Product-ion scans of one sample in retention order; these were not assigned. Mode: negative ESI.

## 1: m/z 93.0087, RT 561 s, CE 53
55.462 (792)
93.010 (999)

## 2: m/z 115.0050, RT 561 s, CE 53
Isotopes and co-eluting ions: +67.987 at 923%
63.904 (326)
71.014 (619)
91.076 (379)
91.991 (999)

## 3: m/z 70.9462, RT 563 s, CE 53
56.152 (544)
70.946 (999)

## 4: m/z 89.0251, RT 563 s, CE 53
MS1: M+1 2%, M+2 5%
50.027 (32)
53.257 (37)
57.558 (40)
62.697 (32)
66.138 (39)
89.025 (999)

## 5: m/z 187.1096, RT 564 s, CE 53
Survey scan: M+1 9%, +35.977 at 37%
59.897 (232)
91.991 (480)
119.159 (267)
130.089 (999)
143.120 (536)
187.110 (993)

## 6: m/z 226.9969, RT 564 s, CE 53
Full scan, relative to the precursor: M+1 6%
59.014 (480)
71.014 (675)
112.990 (999)
141.087 (420)
217.023 (423)

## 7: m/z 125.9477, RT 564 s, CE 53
80.370 (455)
85.333 (424)
86.547 (477)
91.989 (999)
91.994 (671)
101.177 (463)

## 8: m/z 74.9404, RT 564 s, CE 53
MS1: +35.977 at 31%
51.067 (898)
54.308 (973)
73.088 (999)

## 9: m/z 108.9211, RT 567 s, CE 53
55.175 (854)
56.653 (732)
71.288 (877)
76.796 (806)
77.700 (999)

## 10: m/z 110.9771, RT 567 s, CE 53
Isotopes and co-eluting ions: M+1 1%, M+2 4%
79.958 (28)
80.966 (999)
110.977 (13)

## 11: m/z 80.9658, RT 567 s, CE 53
63.348 (95)
76.190 (118)
76.789 (107)
77.238 (106)
80.966 (999)

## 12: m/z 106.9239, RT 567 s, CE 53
52.030 (422)
53.923 (473)
73.096 (375)
91.991 (999)

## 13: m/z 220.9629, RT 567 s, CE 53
67.902 (112)
68.993 (155)
68.996 (999)
73.041 (286)
91.989 (157)
91.993 (287)
112.987 (340)

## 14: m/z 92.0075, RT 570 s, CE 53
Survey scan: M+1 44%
56.690 (900)
68.255 (999)

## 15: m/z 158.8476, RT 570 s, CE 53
54.648 (55)
55.430 (51)
60.877 (49)
71.357 (50)
79.166 (56)
91.990 (90)
103.285 (64)
112.661 (60)
122.651 (54)
150.318 (69)
158.848 (999)

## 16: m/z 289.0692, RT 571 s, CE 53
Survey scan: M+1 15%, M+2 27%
64.015 (423)
90.029 (323)
90.112 (366)
91.991 (999)
102.911 (343)
201.227 (372)
254.731 (429)

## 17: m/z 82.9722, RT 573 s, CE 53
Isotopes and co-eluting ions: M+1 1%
55.293 (65)
56.504 (66)
57.172 (68)
60.619 (99)
63.289 (76)
66.959 (999)

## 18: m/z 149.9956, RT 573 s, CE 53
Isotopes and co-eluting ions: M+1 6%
57.221 (575)
58.570 (548)
61.244 (526)
64.990 (590)
67.840 (504)
69.800 (488)
79.502 (608)
91.991 (999)
121.148 (632)
130.544 (657)
134.450 (542)

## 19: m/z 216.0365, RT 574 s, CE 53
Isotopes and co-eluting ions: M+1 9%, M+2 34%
51.195 (553)
70.800 (680)
91.990 (994)
128.121 (999)
128.131 (742)
137.312 (859)

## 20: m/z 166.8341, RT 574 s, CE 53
68.939 (193)
68.996 (239)
80.228 (184)
80.302 (177)
126.773 (234)
154.579 (198)
166.834 (999)

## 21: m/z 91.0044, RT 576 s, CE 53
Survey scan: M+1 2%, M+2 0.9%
69.538 (999)

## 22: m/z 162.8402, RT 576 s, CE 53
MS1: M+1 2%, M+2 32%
91.993 (18)
120.705 (11)
122.123 (12)
133.229 (11)
162.840 (999)

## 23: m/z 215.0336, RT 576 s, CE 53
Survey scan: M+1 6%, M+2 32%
59.935 (382)
71.014 (555)
91.990 (890)
91.995 (601)
140.069 (431)
215.034 (999)

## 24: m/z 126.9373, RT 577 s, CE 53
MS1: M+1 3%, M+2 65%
58.554 (110)
64.483 (125)
69.027 (118)
82.947 (999)
85.591 (137)
103.089 (162)

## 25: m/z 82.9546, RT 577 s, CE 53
66.959 (152)
75.965 (8)
82.955 (999)

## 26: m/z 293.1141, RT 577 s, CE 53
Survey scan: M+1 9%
71.085 (437)
91.128 (471)
91.994 (999)
102.057 (539)
164.073 (855)
192.075 (438)
293.114 (990)

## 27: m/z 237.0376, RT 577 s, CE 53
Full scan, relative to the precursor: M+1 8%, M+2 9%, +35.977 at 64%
60.109 (347)
61.600 (424)
61.925 (360)
66.172 (328)
76.116 (352)
82.325 (456)
91.991 (999)
99.381 (413)
100.804 (381)
104.423 (360)
107.799 (397)
135.091 (465)
140.522 (409)
203.579 (427)

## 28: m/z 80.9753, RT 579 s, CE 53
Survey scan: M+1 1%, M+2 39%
54.182 (999)
65.844 (789)
66.981 (920)
78.057 (938)

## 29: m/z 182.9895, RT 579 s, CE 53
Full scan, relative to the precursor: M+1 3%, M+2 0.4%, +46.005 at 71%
68.996 (999)
112.987 (258)

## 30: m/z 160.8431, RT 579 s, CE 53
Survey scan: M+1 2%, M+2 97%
50.078 (6)
56.935 (6)
91.992 (15)
160.843 (999)

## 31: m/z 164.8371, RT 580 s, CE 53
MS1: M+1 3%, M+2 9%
50.885 (32)
84.877 (32)
88.511 (40)
99.537 (36)
124.626 (39)
148.825 (41)
164.837 (999)

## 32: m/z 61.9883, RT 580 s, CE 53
61.988 (999)

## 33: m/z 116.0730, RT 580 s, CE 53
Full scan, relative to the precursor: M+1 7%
74.026 (189)
77.082 (152)
89.906 (166)
91.990 (256)
116.073 (999)

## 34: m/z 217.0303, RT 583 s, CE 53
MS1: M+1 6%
72.992 (107)
73.041 (223)
91.993 (192)
130.089 (999)
143.120 (224)
187.110 (510)

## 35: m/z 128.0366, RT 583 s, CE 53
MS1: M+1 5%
72.987 (71)
78.065 (83)
82.049 (71)
128.037 (999)

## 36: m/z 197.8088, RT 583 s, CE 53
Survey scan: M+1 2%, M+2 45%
61.940 (66)
91.992 (119)
112.969 (56)
160.843 (452)
162.841 (999)
197.809 (410)

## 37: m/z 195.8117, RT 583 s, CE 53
91.991 (103)
103.948 (53)
160.844 (999)
195.812 (213)

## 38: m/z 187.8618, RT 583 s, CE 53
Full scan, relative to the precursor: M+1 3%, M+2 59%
61.988 (999)
64.078 (137)
141.869 (653)
159.880 (633)

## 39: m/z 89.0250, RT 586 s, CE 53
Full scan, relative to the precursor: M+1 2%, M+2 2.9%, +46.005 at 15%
71.014 (36)
74.960 (19)
81.935 (21)
87.010 (27)
89.025 (999)

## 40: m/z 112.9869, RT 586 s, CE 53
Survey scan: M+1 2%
68.996 (999)
91.991 (30)
98.903 (11)
112.987 (40)

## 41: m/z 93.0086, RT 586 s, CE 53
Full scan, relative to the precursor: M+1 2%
64.693 (610)
65.014 (732)
86.659 (539)
93.010 (999)

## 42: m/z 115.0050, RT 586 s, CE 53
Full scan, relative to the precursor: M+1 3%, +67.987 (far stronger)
53.127 (539)
53.859 (541)
54.093 (609)
56.509 (585)
57.455 (532)
70.495 (563)
71.014 (999)
85.933 (706)
91.991 (990)
107.181 (639)

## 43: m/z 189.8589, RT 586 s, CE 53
61.988 (999)
91.991 (233)
143.866 (530)
145.899 (104)
161.877 (333)

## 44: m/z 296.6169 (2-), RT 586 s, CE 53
55.641 (182)
72.647 (174)
77.521 (170)
79.958 (999)
80.966 (653)
96.961 (812)
98.066 (190)
148.755 (168)
153.781 (167)
193.647 (196)
512.268 (374)
581.951 (231)

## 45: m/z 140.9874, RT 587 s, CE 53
50.505 (354)
57.313 (403)
57.777 (435)
89.342 (441)
91.992 (999)
97.837 (501)
106.329 (462)

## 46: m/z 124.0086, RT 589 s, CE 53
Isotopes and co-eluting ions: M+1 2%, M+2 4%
79.958 (395)
80.966 (999)
91.989 (33)
95.099 (22)
124.009 (118)

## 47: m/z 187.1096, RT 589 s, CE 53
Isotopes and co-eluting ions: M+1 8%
59.080 (262)
88.041 (884)
91.993 (531)
104.054 (297)
143.120 (577)
146.068 (314)
187.110 (999)

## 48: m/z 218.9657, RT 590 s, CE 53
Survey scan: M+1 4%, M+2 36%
51.999 (67)
68.996 (999)
89.873 (79)
91.991 (98)
98.065 (79)
112.988 (158)
154.949 (131)
183.913 (73)
184.854 (83)
211.917 (73)

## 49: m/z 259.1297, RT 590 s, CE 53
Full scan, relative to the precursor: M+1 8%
50.058 (413)
58.907 (467)
91.990 (685)
94.863 (504)
96.961 (646)
130.089 (999)
248.160 (487)
259.129 (967)

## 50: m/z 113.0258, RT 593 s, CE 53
51.643 (14)
54.868 (14)
55.329 (16)
68.996 (999)
83.143 (15)
84.852 (15)
85.030 (49)
94.247 (18)

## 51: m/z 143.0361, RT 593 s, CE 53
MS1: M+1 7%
86.910 (640)
91.993 (999)
110.013 (670)
119.134 (617)
122.839 (656)

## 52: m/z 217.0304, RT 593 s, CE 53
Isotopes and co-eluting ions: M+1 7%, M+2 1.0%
52.377 (845)
53.241 (906)
56.629 (766)
57.298 (866)
71.094 (920)
108.283 (854)
118.616 (859)
118.624 (832)
120.676 (896)
121.609 (897)
142.240 (975)
175.261 (999)

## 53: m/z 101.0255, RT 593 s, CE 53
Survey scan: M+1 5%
54.398 (722)
56.396 (795)
57.196 (784)
61.473 (920)
84.241 (820)
90.980 (794)
91.992 (999)

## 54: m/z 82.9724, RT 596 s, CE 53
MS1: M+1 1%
63.205 (83)
66.959 (999)

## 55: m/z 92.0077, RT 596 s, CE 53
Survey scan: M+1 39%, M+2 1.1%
58.217 (957)
62.708 (837)
72.640 (999)

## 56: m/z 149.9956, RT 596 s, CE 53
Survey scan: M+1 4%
52.326 (364)
59.535 (392)
60.362 (380)
78.516 (458)
83.483 (448)
99.100 (512)
121.559 (418)
149.996 (999)

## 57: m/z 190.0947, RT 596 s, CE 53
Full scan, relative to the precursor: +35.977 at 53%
64.934 (203)
91.993 (362)
127.078 (430)
157.984 (260)
172.071 (488)
183.922 (262)
190.095 (999)

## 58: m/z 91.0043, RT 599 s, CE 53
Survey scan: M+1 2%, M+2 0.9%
50.073 (999)
54.713 (776)
58.072 (834)
63.523 (830)
77.602 (872)
88.545 (932)
88.797 (795)

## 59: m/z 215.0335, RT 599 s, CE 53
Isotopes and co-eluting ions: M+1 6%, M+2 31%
56.437 (652)
68.707 (722)
74.216 (638)
91.993 (772)
107.173 (738)
119.547 (809)
120.637 (867)
142.879 (805)
215.035 (999)

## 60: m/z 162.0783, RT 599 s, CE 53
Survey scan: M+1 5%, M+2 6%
91.991 (999)
100.600 (852)
141.976 (828)
157.505 (762)

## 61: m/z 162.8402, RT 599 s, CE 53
61.950 (44)
81.093 (70)
91.991 (160)
151.013 (61)
162.840 (999)

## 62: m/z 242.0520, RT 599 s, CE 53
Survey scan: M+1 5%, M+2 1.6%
61.648 (20)
61.988 (999)
67.536 (22)
78.189 (22)
78.476 (23)
91.991 (38)
93.451 (21)
95.502 (22)
104.320 (22)
112.399 (27)
217.949 (22)

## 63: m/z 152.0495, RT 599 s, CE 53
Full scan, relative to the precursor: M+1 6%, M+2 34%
52.645 (723)
56.747 (590)
59.068 (663)
62.229 (607)
86.108 (667)
91.993 (999)
93.433 (753)
102.446 (605)
104.663 (614)

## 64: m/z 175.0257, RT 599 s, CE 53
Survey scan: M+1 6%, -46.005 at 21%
71.014 (321)
87.010 (999)
91.992 (249)
115.005 (613)

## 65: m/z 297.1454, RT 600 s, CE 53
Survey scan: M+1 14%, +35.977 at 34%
79.958 (542)
96.962 (413)
163.041 (372)
180.068 (999)
214.236 (299)

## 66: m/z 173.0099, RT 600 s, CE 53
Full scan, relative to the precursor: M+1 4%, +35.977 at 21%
71.014 (946)
91.082 (827)
91.992 (999)
94.000 (959)
161.105 (845)

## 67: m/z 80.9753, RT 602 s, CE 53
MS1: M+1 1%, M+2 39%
65.796 (817)
67.078 (922)
73.491 (999)
77.358 (855)

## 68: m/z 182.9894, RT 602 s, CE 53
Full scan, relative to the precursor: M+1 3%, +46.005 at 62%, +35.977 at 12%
68.996 (999)
112.987 (255)

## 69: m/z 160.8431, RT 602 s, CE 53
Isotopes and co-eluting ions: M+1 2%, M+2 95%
55.052 (91)
56.011 (104)
91.990 (161)
136.008 (104)
160.843 (999)

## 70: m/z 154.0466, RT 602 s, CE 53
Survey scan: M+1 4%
91.992 (999)
114.374 (558)

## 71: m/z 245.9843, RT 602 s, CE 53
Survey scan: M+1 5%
56.421 (33)
61.988 (999)
70.669 (36)
83.211 (34)
150.404 (35)
181.174 (45)
185.395 (34)

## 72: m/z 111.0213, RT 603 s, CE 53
53.538 (209)
57.385 (202)
61.984 (211)
68.117 (251)
89.980 (254)
111.022 (999)

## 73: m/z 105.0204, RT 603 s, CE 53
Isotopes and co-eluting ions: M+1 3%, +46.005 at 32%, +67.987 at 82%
51.013 (186)
59.014 (526)
72.993 (495)
75.010 (527)
91.993 (242)
105.021 (999)

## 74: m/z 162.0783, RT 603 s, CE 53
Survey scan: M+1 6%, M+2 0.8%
54.517 (517)
55.703 (548)
60.417 (425)
62.771 (452)
66.428 (652)
91.990 (999)
93.026 (611)
123.604 (597)
141.793 (673)

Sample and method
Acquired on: Thermo Q Exactive Orbitrap
Run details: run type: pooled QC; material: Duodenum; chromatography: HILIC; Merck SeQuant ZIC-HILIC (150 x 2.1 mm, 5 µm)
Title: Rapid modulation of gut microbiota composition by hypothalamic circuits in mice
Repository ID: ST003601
